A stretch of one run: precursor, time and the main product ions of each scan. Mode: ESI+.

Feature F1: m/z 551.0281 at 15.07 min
mz,intensity
295.1380,4
298.3320,100
299.3003,18
505.3896,6
506.2706,5
533.2135,28
534.1866,9

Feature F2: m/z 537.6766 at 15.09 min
mz,intensity
197.0724,13
213.0557,8
255.1241,100
256.0957,15

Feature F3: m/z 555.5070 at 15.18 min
mz,intensity
273.2404,14
333.2097,19
335.1782,15
361.1770,20
362.1713,27
371.1620,39
379.0088,15
405.2353,20
409.2720,27
423.2514,32
424.2694,14
431.0697,31
449.2009,32
450.2700,21
467.1353,23
471.2772,23
482.5219,14
493.2017,60
511.1526,100
512.1639,54
513.3984,16
521.3210,17
521.6121,20
523.4003,14
536.1045,18
538.3024,43
539.3613,18
553.4291,30

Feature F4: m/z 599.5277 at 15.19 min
mz,intensity
258.2309,13
313.1036,17
314.2629,30
405.0988,15
411.1537,14
415.2553,18
449.2726,11
484.3265,13
494.1989,19
505.2441,18
511.0501,14
511.3261,31
513.4803,13
527.2125,20
537.2102,27
538.2197,11
554.4922,12
555.2358,100
556.1389,12
557.2376,21
565.3364,13
579.5685,11
580.4584,21
581.3121,32
583.3918,19
595.4886,11
597.1492,11
597.4706,84

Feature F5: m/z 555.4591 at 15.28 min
mz,intensity
169.0529,15
242.8659,17
298.2433,12
301.0016,18
317.1619,15
327.0959,14
361.1835,13
371.1943,14
377.2409,40
378.0223,12
405.1428,26
431.3343,15
448.1779,16
449.2948,27
467.1609,35
468.1825,25
492.0532,20
493.1965,20
501.1186,16
511.1822,100
512.1816,47
517.3600,17
536.1266,20
536.5157,15
537.1693,17
537.4065,29
538.4357,20
553.4224,45

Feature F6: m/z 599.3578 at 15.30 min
mz,intensity
255.1095,17
256.2465,15
271.0849,23
313.1436,63
314.1808,98
315.1592,100
318.1027,13
355.1299,10
423.2104,18
447.2407,11
455.3813,10
473.3593,10
511.3047,11
523.2343,10
537.3329,23
539.1783,15
541.4265,14
555.2067,73
555.3993,11
556.3207,16
579.3552,21
580.1511,11
580.5556,11
582.4005,11
583.2661,11
594.3084,18
597.3363,53
597.6733,26

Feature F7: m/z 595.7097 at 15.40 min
mz,intensity
255.1069,23
271.0800,19
313.1524,100
314.1559,11
577.2467,13
578.2360,4

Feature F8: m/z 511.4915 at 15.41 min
mz,intensity
157.9591,21
200.1153,11
222.0845,11
283.0121,10
303.0530,12
311.1791,11
313.1475,11
327.1411,21
330.2405,18
349.2101,26
352.2407,11
371.1778,10
379.0818,15
421.1782,16
422.1475,15
423.3766,10
438.3867,10
443.2405,15
449.1649,16
465.1160,13
467.1737,100
476.0918,20
488.2726,27
493.3321,24
493.4822,13
494.3901,18
501.0929,15
509.5198,15

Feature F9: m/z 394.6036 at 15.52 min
mz,intensity
134.0997,100
135.0535,10
282.1830,5
322.2438,25
323.2405,41
324.2172,8

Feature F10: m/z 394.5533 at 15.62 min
mz,intensity
134.1280,92
135.0965,11
199.1369,8
211.0537,9
212.1710,7
227.1326,6
249.2104,5
251.1718,12
252.1448,5
267.1123,21
268.1186,100
269.1454,38
270.1879,5
282.1472,7
309.2130,12
322.2213,35
323.2310,41
324.2272,7
335.2456,14
336.3195,7
375.3141,7

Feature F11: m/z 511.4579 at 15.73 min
mz,intensity
143.1153,10
168.9906,15
194.0726,10
264.1155,9
282.0219,9
283.1477,50
284.1169,13
313.1781,21
327.1666,31
364.3032,13
369.1730,31
383.1826,32
405.1198,17
432.2718,12
449.1613,21
464.3288,40
465.2909,32
466.3862,19
467.2267,100
467.5533,19
476.2406,10
479.1219,12
481.2106,10
491.5322,20
493.3281,48
494.1499,10
494.5365,16
495.3425,32

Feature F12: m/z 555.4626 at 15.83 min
mz,intensity
210.9593,9
228.9726,6
243.8992,8
258.1469,6
261.1469,6
298.3062,25
317.0659,11
361.0530,9
369.2093,7
371.1852,22
379.2549,7
405.1000,11
423.1173,6
449.2886,28
455.2721,5
466.3365,11
467.2248,7
483.3968,9
493.2315,19
510.3004,10
511.2125,100
512.1475,39
519.3693,15
536.3185,11
537.2363,25
537.4631,7
538.4558,6
553.2850,11

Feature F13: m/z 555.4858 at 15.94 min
mz,intensity
252.3036,8
257.1367,9
266.0842,11
283.1610,9
298.2581,8
305.0552,14
313.2095,7
327.1778,5
361.0841,6
361.8351,6
423.1437,8
424.1668,10
450.3386,12
454.5297,5
465.0454,12
467.0171,8
469.2006,15
483.2528,6
493.2044,22
495.4527,10
504.4281,8
509.2252,10
511.1816,100
512.2131,28
519.3290,16
537.3110,24
538.2411,9
539.4066,7

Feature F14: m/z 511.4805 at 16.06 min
mz,intensity
185.2378,13
213.2722,15
256.1990,15
283.0717,41
283.2820,25
323.8406,12
325.1577,88
327.1068,17
328.1656,13
343.0843,12
369.0851,79
377.2794,14
387.1426,38
406.1778,11
409.3343,11
423.1212,24
449.1602,20
450.0602,12
464.3032,21
465.3142,14
467.2083,100
468.2936,20
470.3028,11
492.4680,11
494.3983,24
495.1114,20
495.3549,24
509.3766,17

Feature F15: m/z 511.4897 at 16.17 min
mz,intensity
170.9906,18
251.2093,7
255.3031,10
257.0531,8
283.2762,32
300.2648,9
301.1779,8
327.0994,14
333.2404,6
341.0531,5
361.1885,5
377.2718,7
379.3202,16
384.3753,13
405.0577,8
425.2769,13
439.2826,11
449.1113,24
465.4023,18
466.2779,9
467.2335,100
468.0838,11
476.3383,9
492.3341,12
493.2563,9
494.4440,19
495.3040,7
508.4914,6

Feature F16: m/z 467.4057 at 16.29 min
mz,intensity
188.2261,21
198.9172,32
203.1119,16
212.1157,15
225.0274,14
238.9045,17
239.0846,17
283.1435,49
295.0219,14
296.1790,15
337.1976,14
377.0717,16
379.2364,21
404.1157,16
405.1741,18
419.3782,16
420.2023,15
421.2959,26
423.2281,100
424.0890,16
437.4907,14
447.2797,26
448.2199,22
448.4658,14
449.3610,52
450.2437,22
451.1599,18
451.4145,20

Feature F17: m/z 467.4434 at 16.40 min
mz,intensity
168.1607,22
177.0802,52
194.0572,21
196.0986,58
239.0994,29
270.2516,22
282.9797,36
283.1639,25
293.2094,22
317.0527,23
339.0221,23
386.3033,30
401.2404,21
405.2138,33
409.1476,36
410.3400,32
411.2141,26
417.4278,22
420.9264,42
421.1501,23
423.1180,100
424.2692,25
425.0532,22
447.3554,46
449.3279,60
450.3656,32
451.3076,70
465.3032,25

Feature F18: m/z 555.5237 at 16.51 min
mz,intensity
317.1157,19
361.0849,16
372.1469,23
381.3867,14
405.1895,23
406.2006,18
415.1788,13
423.1646,25
448.3029,15
449.0088,23
461.4918,16
465.3352,21
467.1741,24
493.2737,17
498.3655,23
508.9653,16
509.4294,13
511.1829,100
512.2734,23
513.1473,15
518.3993,13
519.4144,99
520.3822,58
535.6445,23
536.5146,35
537.3411,38
539.4602,28
553.2896,30

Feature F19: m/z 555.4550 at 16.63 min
mz,intensity
160.9278,9
256.9282,7
317.1617,18
327.1612,10
341.2718,7
347.1091,7
361.2432,11
378.9594,10
389.1638,8
405.2527,15
423.1094,18
425.0844,9
449.1323,25
454.1469,18
467.2418,19
477.2407,14
480.7405,10
485.3344,16
493.1194,23
494.2095,10
511.2325,100
512.3976,10
519.3597,42
520.3340,8
536.3476,9
537.2883,18
537.5556,20
553.3299,20

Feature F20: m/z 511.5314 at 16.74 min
mz,intensity
199.9911,10
227.0224,7
242.3033,14
256.2179,22
257.1783,7
273.0118,10
283.1634,24
305.1927,12
327.1102,25
342.3344,16
352.2411,8
423.1913,19
443.9689,11
449.1585,8
450.1783,7
451.4435,7
457.5545,15
465.4283,8
466.2642,9
467.2270,100
468.2549,13
475.9625,7
476.4290,6
492.3972,10
493.2638,28
494.2346,10
495.0577,19
509.5866,12

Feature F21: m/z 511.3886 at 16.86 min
mz,intensity
202.9753,10
206.9590,8
218.1595,10
243.2313,15
256.2108,9
283.0914,29
301.1147,10
323.1783,11
327.1620,9
338.0532,11
377.1469,11
379.0970,9
406.1709,17
423.2162,17
424.2273,12
439.2423,9
449.0936,11
464.4945,9
465.1481,10
467.2309,100
468.1784,14
476.1783,8
481.3968,10
483.2405,13
493.3702,13
495.3107,11
509.0976,17
509.4342,8

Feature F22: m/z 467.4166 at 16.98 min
mz,intensity
149.0737,20
171.0843,15
177.1237,21
198.9374,16
219.9650,14
239.1123,55
253.0361,16
283.0740,22
290.9557,17
311.0980,28
317.1656,14
337.1787,35
355.0647,18
376.0845,22
393.2406,24
405.1517,15
410.2400,16
420.8638,20
421.2191,23
423.1617,100
424.1560,21
448.2283,33
449.1241,18
450.3291,30
450.8322,15
451.3316,33
460.3031,15
465.3099,28

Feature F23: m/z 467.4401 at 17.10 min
mz,intensity
133.0203,23
192.9909,23
198.9144,19
205.1155,21
217.0861,40
229.1045,22
237.0222,36
239.0234,69
257.0912,20
305.1468,35
311.1518,41
337.0403,44
337.3917,35
354.2717,23
355.0173,35
379.1228,42
405.1797,50
407.1470,24
410.2448,43
421.2166,68
422.3610,39
423.1764,100
424.2321,40
434.4595,38
436.4104,25
437.2718,23
449.2068,47
451.2445,89

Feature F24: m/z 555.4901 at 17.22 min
mz,intensity
197.0183,11
273.1042,11
297.1470,14
301.1157,11
319.1157,9
347.1303,16
371.1371,23
379.1462,20
404.4281,12
405.2371,13
413.2271,15
423.2068,17
434.1794,9
464.8781,9
467.2706,14
468.1722,17
483.2184,15
493.1231,22
494.3511,13
511.2401,100
535.4095,17
536.4936,11
537.1323,10
537.4260,16
538.5057,29
539.3259,11
539.6514,12
553.1829,10

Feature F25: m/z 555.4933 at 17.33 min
mz,intensity
246.0533,8
258.9847,15
301.3656,8
317.1783,6
337.1160,12
345.1082,15
349.1793,9
371.1437,38
379.0557,7
385.3344,11
406.1807,15
414.1786,10
423.2164,20
449.2566,24
467.2127,47
470.7713,6
475.0840,6
484.2181,16
485.4024,13
493.1763,50
495.1161,6
511.1973,100
512.0870,22
525.2404,16
536.2076,14
537.4558,6
538.2612,26
539.4809,14

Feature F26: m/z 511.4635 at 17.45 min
mz,intensity
179.1780,12
199.1780,10
204.9595,11
228.1156,8
268.0771,13
283.1552,33
290.9909,7
327.1400,24
341.0531,8
343.6808,7
361.2791,9
379.1798,11
380.2507,8
423.2284,14
424.1443,9
425.4593,8
449.1130,9
451.1553,7
461.4299,8
465.2945,8
467.2287,100
468.2923,27
469.1151,11
493.1931,23
494.1122,14
494.3783,11
495.3397,11
509.4419,9

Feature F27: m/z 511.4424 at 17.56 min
mz,intensity
162.1781,7
184.9861,6
213.1008,8
217.1159,11
255.1997,11
260.0218,9
283.1138,18
283.3004,7
287.0865,12
301.1660,19
310.9909,9
327.1241,18
335.1407,9
355.1781,9
379.1682,7
390.3040,6
396.1801,8
405.1867,19
412.2406,9
450.2948,6
465.4594,9
467.2317,100
468.2105,19
469.0058,15
475.3970,9
492.3743,24
493.4690,13
495.3333,6

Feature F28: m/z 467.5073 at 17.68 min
mz,intensity
175.0842,12
227.2719,11
238.8531,23
241.0910,13
242.2406,11
266.3116,12
282.8818,13
283.0677,24
298.2200,26
311.0091,17
313.1157,17
335.0836,23
337.1183,38
338.1986,15
348.1158,11
354.2840,17
381.2405,12
384.1896,33
398.2408,12
399.2027,16
405.2590,13
421.0874,10
423.2114,100
440.8030,18
446.3033,12
447.9576,12
448.3851,12
450.3968,17

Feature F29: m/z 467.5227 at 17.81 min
mz,intensity
239.0776,30
265.2892,32
283.1931,25
296.1475,48
326.1289,30
329.1793,28
335.1631,36
337.1064,72
338.2024,37
339.1183,35
339.6785,26
340.1516,26
355.0181,51
383.3751,44
400.4288,26
412.2093,48
413.4389,27
415.3344,26
417.2407,37
421.0336,25
423.2152,100
424.1555,37
432.2207,44
444.7029,87
445.3203,32
456.8344,27
457.2113,46
465.3293,34

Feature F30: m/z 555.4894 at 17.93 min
mz,intensity
170.9905,11
215.1471,15
353.0537,13
355.1782,12
361.1020,17
371.2033,16
379.1028,20
380.2166,11
382.2147,11
415.1790,13
423.1431,18
449.1592,31
460.4284,11
461.3655,12
462.2405,16
467.2229,34
492.2406,16
493.1725,18
509.3969,11
511.1478,100
511.3737,12
530.7718,14
535.9331,20
536.5151,26
536.7744,14
537.2023,30
537.5474,18
539.0630,11

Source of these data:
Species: Fungi
Instrument: amaZon X
Study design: Crude extracts of many fungal strains isolated from plant root endosphere were profiled by UPLC-ESI-MS/MS for chemotaxonomy. Each run is a different strain in pure culture.
Preparation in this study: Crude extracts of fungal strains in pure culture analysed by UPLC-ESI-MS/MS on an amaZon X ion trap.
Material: crude extract of pure fungal culture
Method: UPLC-ESI-MS/MS, amaZon X
Setting: root endosphere isolate
Dataset: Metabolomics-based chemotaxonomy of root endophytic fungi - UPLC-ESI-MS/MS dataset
